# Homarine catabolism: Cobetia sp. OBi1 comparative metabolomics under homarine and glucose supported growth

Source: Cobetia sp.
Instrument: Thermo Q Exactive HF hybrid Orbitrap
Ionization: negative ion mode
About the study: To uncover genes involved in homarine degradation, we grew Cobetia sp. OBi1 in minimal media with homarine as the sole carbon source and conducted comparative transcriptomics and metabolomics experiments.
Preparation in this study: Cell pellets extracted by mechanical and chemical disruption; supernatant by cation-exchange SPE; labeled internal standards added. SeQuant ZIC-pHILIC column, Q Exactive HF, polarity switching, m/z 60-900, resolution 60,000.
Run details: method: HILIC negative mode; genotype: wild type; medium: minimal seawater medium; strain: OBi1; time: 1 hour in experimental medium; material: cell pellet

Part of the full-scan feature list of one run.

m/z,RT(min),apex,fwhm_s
171.102,8.03,3.3e4,15
108.055,8.03,3.1e4,7
434.835,8.05,3.9e4,32
274.866,8.06,3.8e4,16
204.961,8.08,3.2e4,13
143.070,8.08,3.0e4,11
259.985,8.10,4.3e4,40
61.010,8.10,3.5e4,10
116.034,8.10,3.2e4,32
130.040,8.11,1.3e5,5
131.035,8.11,1.2e5,6
148.051,8.11,1.0e5,5
144.056,8.11,5.8e4,6
135.035,8.11,3.2e4,21
157.050,8.13,9.9e4,25
157.061,8.13,5.8e4,15
113.060,8.13,4.2e4,27
109.941,8.13,4.2e4,35
147.029,8.13,2.8e4,9
301.889,8.15,3.9e4,11
114.935,8.16,2.8e5,4
140.985,8.16,1.3e5,76
410.837,8.16,7.9e4,11
290.007,8.16,6.0e4,52
276.864,8.16,3.5e4,16
322.004,8.18,1.0e5,17
235.953,8.18,6.9e4,14
408.838,8.18,5.5e4,17
118.910,8.18,3.1e4,8
253.883,8.20,2.0e5,68
324.002,8.20,1.0e5,16
174.954,8.20,4.7e4,18
101.034,8.20,2.9e4,16
114.935,8.21,2.6e5,5
288.084,8.21,6.9e4,14
264.060,8.21,6.9e4,10
194.939,8.21,4.8e4,29
243.075,8.21,3.4e4,18
301.012,8.21,3.2e4,22
227.058,8.23,5.9e4,7
173.957,8.23,5.5e4,33
158.016,8.23,5.1e4,22
67.029,8.24,5.6e4,42
134.071,8.24,4.2e4,32
142.050,8.24,3.3e4,36
159.011,8.24,3.3e4,8
156.996,8.24,3.0e4,17
348.869,8.26,6.1e4,17
65.997,8.26,5.8e4,18
155.082,8.26,5.3e4,16
127.896,8.26,4.4e4,31
212.130,8.26,4.3e4,7
94.913,8.26,3.7e4,15
123.901,8.28,2.9e5,29
125.899,8.28,1.3e5,22
136.051,8.28,1.3e5,7
76.987,8.28,1.2e5,5
244.083,8.28,4.9e4,12
116.024,8.28,4.6e4,6
108.055,8.28,4.2e4,6
94.029,8.28,4.1e4,24
149.046,8.28,3.6e4,6
158.844,8.28,3.2e4,25
95.984,8.28,2.9e4,15
300.009,8.29,2.7e5,21
257.733,8.29,2.2e5,10
259.731,8.29,1.9e5,11
255.736,8.29,8.3e4,11
134.046,8.29,2.9e4,53
151.025,8.31,1.1e5,21
61.027,8.31,6.4e4,16
114.935,8.33,2.4e5,19
346.872,8.33,9.1e4,12
261.729,8.33,8.2e4,11
217.778,8.33,5.1e4,17
278.055,8.34,1.7e5,14
124.121,8.34,1.6e5,26
176.817,8.36,1.1e5,19
280.052,8.36,6.6e4,14
61.017,8.38,1.1e5,13
213.783,8.39,2.0e5,15
136.012,8.39,8.5e4,14
212.019,8.39,4.3e4,11
201.113,8.39,4.0e4,15
310.928,8.39,4.0e4,19
143.034,8.39,4.0e4,46
215.781,8.41,1.2e5,17
180.812,8.41,8.9e4,21
61.036,8.41,5.4e4,39
227.061,8.41,4.0e4,15
155.026,8.41,3.2e4,18
174.906,8.42,2.7e5,23
178.814,8.42,1.9e5,21
125.034,8.42,9.8e4,38
314.923,8.42,4.9e4,22
150.041,8.44,2.9e5,16
176.904,8.44,2.6e5,27
211.786,8.44,8.9e4,17
185.021,8.44,5.6e4,30
146.071,8.44,3.5e4,27
230.952,8.44,3.0e4,14
357.089,8.44,2.9e4,15
189.016,8.46,7.0e4,17
162.066,8.46,4.0e4,54
133.051,8.47,1.0e5,6
66.008,8.47,8.3e4,3
84.019,8.47,5.1e4,9
90.008,8.47,4.1e4,11
61.004,8.47,4.0e4,7
108.055,8.47,3.0e4,8
136.876,8.49,1.7e5,27
138.874,8.51,1.9e5,28
161.045,8.51,6.0e4,29
238.127,8.51,3.2e4,23
147.029,8.51,3.1e4,45
122.024,8.51,2.9e4,37
232.950,8.51,2.9e4,13
94.962,8.52,3.6e4,19
116.034,8.52,3.0e4,20
312.926,8.54,6.4e4,25
140.871,8.54,6.1e4,29
164.034,8.54,4.3e4,24
61.001,8.56,2.9e5,42
116.892,8.56,5.8e4,15
156.042,8.56,4.2e4,16
221.154,8.56,3.4e4,5
96.921,8.57,7.3e4,10
266.978,8.57,4.7e4,23
243.062,8.59,6.7e4,15
137.891,8.59,4.7e4,61
315.002,8.59,4.5e4,9
214.081,8.61,1.5e5,22
218.103,8.61,5.5e4,13
242.103,8.61,5.5e4,20
329.152,8.61,4.6e4,14
313.004,8.61,4.5e4,9
270.973,8.61,3.9e4,16
330.166,8.61,3.9e4,12
112.998,8.62,3.0e5,38
171.831,8.62,2.5e5,35
114.935,8.62,2.1e5,10
194.905,8.62,8.7e4,51
268.976,8.62,8.0e4,22
114.894,8.62,6.7e4,17
174.946,8.62,6.2e4,21
376.866,8.62,3.7e4,19
88.987,8.62,3.6e4,14
76.958,8.62,3.6e4,44
171.029,8.62,3.1e4,10
124.121,8.64,9.2e4,7
61.998,8.64,8.5e4,10
328.168,8.64,7.4e4,19
131.956,8.64,5.7e4,23
170.996,8.64,5.2e4,39
162.041,8.64,3.7e4,16
177.040,8.64,3.6e4,23
123.008,8.64,3.5e4,31
335.902,8.64,3.5e4,35
269.055,8.66,2.0e5,12
212.928,8.66,9.6e4,33
172.948,8.66,5.0e4,16
273.101,8.66,4.1e4,18
157.011,8.67,4.9e4,41
227.053,8.67,3.6e4,17
143.045,8.67,3.4e4,16
118.950,8.67,3.0e4,49
374.868,8.67,2.9e4,25
74.961,8.69,7.2e4,45
227.023,8.69,5.7e4,29
61.027,8.69,3.6e4,9
297.153,8.69,3.0e4,50
223.029,8.71,1.4e5,33
128.071,8.71,1.1e5,13
155.910,8.71,4.9e4,18
192.805,8.72,3.3e4,41
108.901,8.74,8.3e4,22
157.907,8.74,3.5e4,19
274.105,8.74,2.9e4,6
275.935,8.74,2.8e4,32
336.898,8.76,1.0e5,40
173.828,8.76,6.7e4,25
61.009,8.76,3.6e4,16
288.909,8.77,2.2e5,41
188.092,8.77,1.2e5,21
276.932,8.77,1.2e5,33
390.886,8.77,5.0e4,20
225.026,8.79,1.4e5,31
96.921,8.79,1.1e5,13
311.912,8.79,8.9e4,37
116.003,8.79,3.0e4,10
76.987,8.82,5.0e4,15
69.008,8.82,4.7e4,11
123.019,8.82,2.9e4,8
92.024,8.86,2.5e5,11
65.013,8.86,2.3e5,9
131.035,8.86,1.5e5,7
120.056,8.86,1.5e5,10
130.040,8.86,1.4e5,7
133.051,8.86,1.4e5,6
163.062,8.86,1.3e5,9
331.919,8.86,1.3e5,37
96.921,8.86,1.3e5,12
148.051,8.86,1.3e5,11
122.035,8.86,1.3e5,4
136.051,8.86,1.2e5,14
159.066,8.86,1.2e5,6
197.807,8.86,7.8e4,27
84.019,8.86,6.1e4,22
293.114,8.86,5.2e4,16
173.082,8.86,4.8e4,26
198.078,8.86,4.7e4,10
149.046,8.86,4.0e4,21
76.003,8.86,3.8e4,8
227.056,8.86,3.6e4,11
172.027,8.86,3.5e4,16
134.071,8.86,3.3e4,5
146.071,8.86,3.3e4,11
108.055,8.86,3.2e4,15
104.024,8.86,3.1e4,8
89.013,8.86,3.0e4,11
126.038,8.86,2.8e4,8
114.935,8.87,1.8e5,12
195.810,8.87,6.0e4,27
161.011,8.91,1.2e5,14
163.008,8.91,4.8e4,17
258.921,8.92,2.1e5,35
235.953,8.92,3.9e4,24
199.804,8.92,3.2e4,37
185.010,8.92,3.0e4,20
329.923,8.94,1.4e5,34
332.916,8.96,2.6e5,33
251.077,8.96,1.2e5,16
128.891,8.96,9.5e4,37
108.901,8.96,9.0e4,22
116.003,8.96,4.2e4,13
174.077,8.96,3.6e4,24
91.021,8.97,9.2e4,34
257.925,8.97,5.5e4,33
197.021,8.97,5.3e4,14
152.883,8.97,3.5e4,36
249.098,9.00,1.5e5,16
259.921,9.00,4.0e4,34
187.037,9.00,3.4e4,14
234.921,9.00,3.2e4,43
114.055,9.02,1.3e5,16
82.971,9.02,1.2e5,25
386.103,9.02,8.6e4,30
333.916,9.02,4.4e4,35
162.842,9.04,3.5e4,36
474.173,9.05,2.6e5,14
171.066,9.05,8.8e4,23
68.024,9.05,3.5e4,21
406.902,9.05,3.2e4,21
92.024,9.07,2.2e5,13
65.013,9.07,2.2e5,4
187.097,9.07,1.6e5,19
210.059,9.07,1.4e5,16
93.019,9.07,1.3e5,8
68.013,9.07,1.3e5,10
130.995,9.07,1.2e5,38
66.008,9.07,9.7e4,4
95.024,9.07,8.1e4,18
69.008,9.07,7.2e4,6
132.885,9.07,6.2e4,30
76.987,9.07,5.4e4,8
80.024,9.07,4.2e4,29
132.992,9.07,3.3e4,37
284.089,9.07,3.3e4,13
173.046,9.07,3.1e4,6
114.935,9.08,2.0e5,10
128.998,9.08,1.9e5,46
96.921,9.08,1.4e5,12
130.888,9.08,1.1e5,37
121.099,9.08,5.2e4,15
364.889,9.08,4.9e4,43
172.007,9.08,4.0e4,16
146.024,9.08,3.2e4,22
289.909,9.08,3.1e4,37
146.071,9.10,4.3e4,10
119.024,9.10,3.2e4,7
123.008,9.10,2.9e4,13
177.040,9.12,5.3e4,10
233.924,9.12,5.0e4,42
417.076,9.12,4.9e4,17
172.062,9.12,3.2e4,15
150.041,9.13,1.5e5,13
216.087,9.13,9.4e4,20
141.000,9.13,7.5e4,27
125.899,9.13,5.6e4,17
286.073,9.13,3.9e4,16
96.019,9.13,2.9e4,15
254.938,9.15,3.0e4,40
105.018,9.16,1.6e5,18
412.091,9.16,1.5e5,15
414.088,9.16,1.0e5,15
677.286,9.16,7.8e4,18
601.153,9.16,5.5e4,16
641.309,9.16,4.4e4,14
606.138,9.16,2.9e4,14
133.014,9.16,2.8e4,8
93.019,9.18,7.6e4,19
61.002,9.18,7.5e4,6
179.055,9.18,6.1e4,13
249.055,9.18,4.1e4,19
679.285,9.18,3.3e4,8
376.118,9.18,3.3e4,14
292.891,9.18,3.1e4,10
366.886,9.18,3.0e4,25
180.066,9.20,1.1e5,19
198.954,9.20,9.7e4,29
287.911,9.20,8.6e4,41
252.941,9.20,6.6e4,37
114.925,9.20,3.0e4,12
194.803,9.21,5.8e4,55
322.049,9.21,4.4e4,18
91.965,9.21,4.3e4,19
155.026,9.21,3.7e4,12
127.942,9.21,3.1e4,22
106.922,9.23,5.3e4,23
196.801,9.23,4.7e4,50
118.000,9.24,4.5e4,36
87.971,9.26,2.9e5,14
96.921,9.26,1.4e5,4
116.003,9.26,5.8e4,10
173.957,9.26,3.6e4,15
268.902,9.26,3.5e4,30
216.042,9.26,3.3e4,19
97.019,9.27,3.5e4,9
204.087,9.30,1.9e5,14
171.029,9.30,6.5e4,16
214.081,9.30,6.0e4,14
460.135,9.30,4.7e4,8
96.950,9.32,8.9e4,33
96.722,9.32,4.4e4,23
199.970,9.32,3.7e4,10
127.896,9.32,3.4e4,12
145.051,9.33,2.3e5,38
122.035,9.33,1.0e5,25
90.009,9.33,8.0e4,14
108.019,9.33,6.0e4,12
116.024,9.33,4.6e4,24
678.290,9.33,4.2e4,12
135.894,9.35,1.4e5,79
63.991,9.35,8.6e4,38
84.027,9.35,3.4e4,40
132.056,9.36,2.7e5,24
131.035,9.36,1.3e5,25
133.051,9.36,1.3e5,20
93.008,9.36,1.1e5,14
163.061,9.36,1.1e5,12
186.078,9.36,1.0e5,18
147.066,9.36,6.2e4,8
118.040,9.38,1.2e5,25
132.899,9.38,7.8e4,16
165.018,9.38,7.6e4,24
149.045,9.38,4.3e4,7
161.081,9.39,1.1e5,16
217.035,9.39,7.5e4,16
96.921,9.41,1.5e5,10
108.901,9.41,1.0e5,38
143.066,9.41,7.2e4,24
255.021,9.41,6.5e4,17
140.993,9.41,5.3e4,21
172.028,9.41,4.6e4,14
143.073,9.42,2.6e5,16
250.049,9.42,1.5e5,48
249.062,9.42,8.2e4,6
227.048,9.42,7.4e4,16
520.054,9.42,5.4e4,22
140.633,9.44,1.6e5,9
141.500,9.44,1.4e5,18
196.064,9.44,1.3e5,75
675.219,9.46,1.1e5,12
141.154,9.46,9.3e4,6
249.055,9.46,5.8e4,25
123.055,9.46,5.7e4,10
218.017,9.46,5.3e4,9
177.086,9.46,5.1e4,20
98.011,9.46,4.9e4,7
141.034,9.47,2.4e5,14
175.072,9.47,1.1e5,17
88.987,9.47,6.2e4,10
176.999,9.47,5.3e4,16
61.998,9.47,5.2e4,10
234.990,9.47,4.5e4,16
178.040,9.48,2.4e5,16
123.901,9.48,2.4e5,17
82.971,9.48,2.1e5,48
61.001,9.48,1.8e5,5
160.074,9.48,1.6e5,15
140.633,9.48,1.3e5,12
677.216,9.48,1.3e5,8
180.037,9.48,9.3e4,15
96.951,9.48,8.4e4,5
520.074,9.48,6.0e4,22
204.062,9.50,1.4e5,15
257.939,9.50,9.7e4,27
121.051,9.50,9.3e4,11
115.087,9.50,9.3e4,18
214.081,9.50,8.0e4,9
